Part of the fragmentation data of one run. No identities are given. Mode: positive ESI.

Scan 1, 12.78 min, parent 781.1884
208.0324:63 223.0641:106 267.0174:86 269.0898:74 281.0432:66 282.0465:100 285.0145:83 300.0715:123 308.9458:66 337.1714:66 355.0806:140 357.0736:123 371.1065:106 373.0918:94 505.1147:126 652.5464:74 653.4761:183 722.4949:66 767.2936:177 770.8010:69 774.1597:69 781.1908:999

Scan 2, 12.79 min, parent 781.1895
162.9798:29 173.9897:28 207.0197:29 225.0386:63 226.0557:30 265.0178:30 281.0896:32 285.0115:44 297.0824:40 355.0790:56 371.1046:57 372.1023:136 373.0944:96 403.7883:29 429.0935:42 446.1163:58 464.1110:42 545.4399:28 600.0828:29 612.3045:34 617.6006:35 781.1901:999

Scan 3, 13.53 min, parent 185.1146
87.0185:103 100.1143:63 114.9482:95 117.9790:130 121.9680:111 132.9574:87 140.9945:95 143.9601:312 145.9610:71 148.9508:126 158.9530:107 161.9742:391 162.9955:43 163.9653:217 163.9867:257 173.9881:221 175.0012:75 175.0758:87 185.1136:999

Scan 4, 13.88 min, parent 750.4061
219.0943:29 351.0725:28 387.2006:27 431.1122:27 441.2935:37 487.1825:62 487.2153:30 489.1797:40 503.2145:33 653.3160:38 656.3156:32 693.3494:118 694.3647:59 695.3481:117 696.3641:57 709.3783:999 710.3232:26 710.3836:499 711.3819:458 712.3873:184 713.3855:34 750.4096:42

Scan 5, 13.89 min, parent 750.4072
147.1142:32 219.0907:61 271.0793:40 315.0564:33 331.1448:44 387.2120:56 471.1468:35 473.1601:44 488.1852:42 505.1908:59 623.4326:31 631.4159:30 632.4265:53 677.3173:42 693.3438:84 694.3549:53 695.3591:53 696.3661:59 709.3821:999 710.3881:528 711.3800:460 712.3772:209

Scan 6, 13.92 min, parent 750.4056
191.1601:43 219.0928:121 271.0886:57 300.0265:45 331.1590:105 409.2336:52 431.1212:52 487.1757:44 653.3068:44 654.3279:55 693.3405:141 694.3487:105 695.3448:90 696.3576:61 697.3459:57 709.3846:999 709.9794:45 710.2893:60 710.3857:466 711.3806:447 712.3789:133 713.3949:53

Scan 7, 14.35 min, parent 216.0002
80.9460:65 84.0421:79 87.9789:433 122.0921:79 150.0634:59 157.9804:79 165.9806:57 173.9484:82 173.9907:999 174.9838:40 175.0571:57 175.0964:42 176.1026:79 192.0186:45 192.9879:68 215.9978:258

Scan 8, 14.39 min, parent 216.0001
80.9467:70 87.9758:365 90.9755:76 139.9738:63 144.1137:93 155.9657:106 170.9783:83 173.9888:999 174.9911:116 176.9621:63 199.0018:60 202.9803:70 216.0019:405

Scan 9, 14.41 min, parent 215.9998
80.9481:44 87.9777:197 121.9652:46 148.9824:46 150.9729:92 152.9633:53 173.9889:999 191.9945:39 192.0209:50 193.0045:37 202.0134:41 203.9423:53

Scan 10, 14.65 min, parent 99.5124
78.9971:144 79.9969:50 82.0613:67 84.0015:72 87.0075:77 88.0027:560 89.0006:319 91.0077:81 94.9419:60 96.0103:86 97.0097:999 98.0068:311

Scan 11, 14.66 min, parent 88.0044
77.4998:999 82.9972:414

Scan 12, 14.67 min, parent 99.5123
77.9962:91 78.9989:291 87.0004:91 88.0058:210 88.0233:115 89.0014:249 89.9557:85 90.0009:88 93.0036:103 95.0079:112 96.0083:118 97.0099:999 98.0075:431

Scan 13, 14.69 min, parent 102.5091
79.0177:731 85.0096:94 86.9925:84 88.0238:999 91.0022:454 91.0271:55 91.9990:42 94.0011:67 96.9452:77 97.0272:332 99.0056:72 100.0334:74

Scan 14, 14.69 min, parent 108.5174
77.0023:84 80.9316:102 86.0035:168 87.0038:999 89.9314:102 90.0077:115 95.0134:221 96.0093:358 98.0134:407 98.9474:84 99.0055:97

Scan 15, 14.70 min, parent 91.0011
76.0169:133 78.9994:520 79.9967:136 80.9940:115 83.9950:59 88.0045:999 91.0025:87

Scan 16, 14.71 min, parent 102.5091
78.9949:32 79.0185:542 81.9962:96 88.0228:999 90.9995:274 91.9376:43 92.0026:85 93.0029:50 96.9352:35 97.0275:539 100.0072:86 100.0341:45 101.0034:73

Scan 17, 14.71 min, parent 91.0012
76.0230:376 78.9980:163 80.9338:120 83.9959:156 87.0036:623 87.0473:191 88.0046:999 88.0255:191 89.0019:234 89.0242:248

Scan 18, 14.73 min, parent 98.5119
77.9995:200 87.0034:999 88.0035:180 90.9474:107 96.0108:492 97.0114:356

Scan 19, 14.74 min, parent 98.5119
77.9979:105 86.0072:85 87.0034:999 88.0050:121 89.9369:43 90.0080:102 90.9485:49 96.0107:704 97.0086:200

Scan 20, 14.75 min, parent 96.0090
91.9986:90 92.9997:999

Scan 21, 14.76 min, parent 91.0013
75.9828:130 77.9965:186 78.9943:156 79.0173:271 82.0211:151 87.0030:286 87.8995:166 88.0048:999 88.0259:367

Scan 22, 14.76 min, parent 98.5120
77.9991:190 82.9946:119 87.0037:999 90.9441:61 90.9903:86 96.0087:941 97.0065:169

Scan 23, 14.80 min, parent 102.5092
79.0175:999 85.0062:146 88.0240:545 93.0050:117 97.0042:125 97.0277:92

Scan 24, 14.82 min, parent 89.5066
74.9944:24 77.0008:43 77.9990:227 79.0207:20 82.9969:28 86.0071:106 87.0040:999

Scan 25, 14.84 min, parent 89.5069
77.0145:18 77.9978:78 82.9962:18 86.0069:38 87.0038:999 87.1100:15

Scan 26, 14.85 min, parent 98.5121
77.9995:189 87.0046:996 87.9956:86 88.0236:185 89.9681:100 90.9459:164 96.0092:999 97.0105:235

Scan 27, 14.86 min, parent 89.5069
76.9995:36 77.9992:193 82.0002:16 82.9980:23 84.9833:16 86.0062:67 86.0261:17 87.0042:999 87.0728:15 88.0057:24

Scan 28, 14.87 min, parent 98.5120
78.0004:784 86.0073:568 87.0052:870 88.0212:284 90.9499:396 96.0087:999

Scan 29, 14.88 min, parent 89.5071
77.9983:170 82.9963:22 86.0061:133 87.0041:999 88.0045:11

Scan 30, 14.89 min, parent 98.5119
77.9979:191 82.9969:81 86.0039:67 87.0041:999 88.0037:62 89.9404:50 89.9639:45 90.9654:74 96.0115:176

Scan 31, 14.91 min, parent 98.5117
77.9973:187 81.0430:104 87.0033:999 90.9452:63 96.0104:569

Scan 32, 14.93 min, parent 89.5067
76.9986:11 77.9979:106 82.9981:13 86.0074:61 86.8673:13 87.0039:999 87.0794:13 88.0067:16

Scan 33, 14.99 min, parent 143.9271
82.9293:47 84.9348:64 88.9292:32 102.9466:69 113.9667:47 121.9660:999 123.9685:177 127.0766:64 130.9670:66 131.9609:655 132.0591:34 132.9528:49

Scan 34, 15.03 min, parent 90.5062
78.0006:113 86.0023:75 87.0053:999

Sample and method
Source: Citrus sinensis
MS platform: maXis 4G
Preparation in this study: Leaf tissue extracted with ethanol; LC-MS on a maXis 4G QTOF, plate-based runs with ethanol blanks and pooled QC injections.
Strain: Valencia orange
Material: leaf
Extract: ethanol
Data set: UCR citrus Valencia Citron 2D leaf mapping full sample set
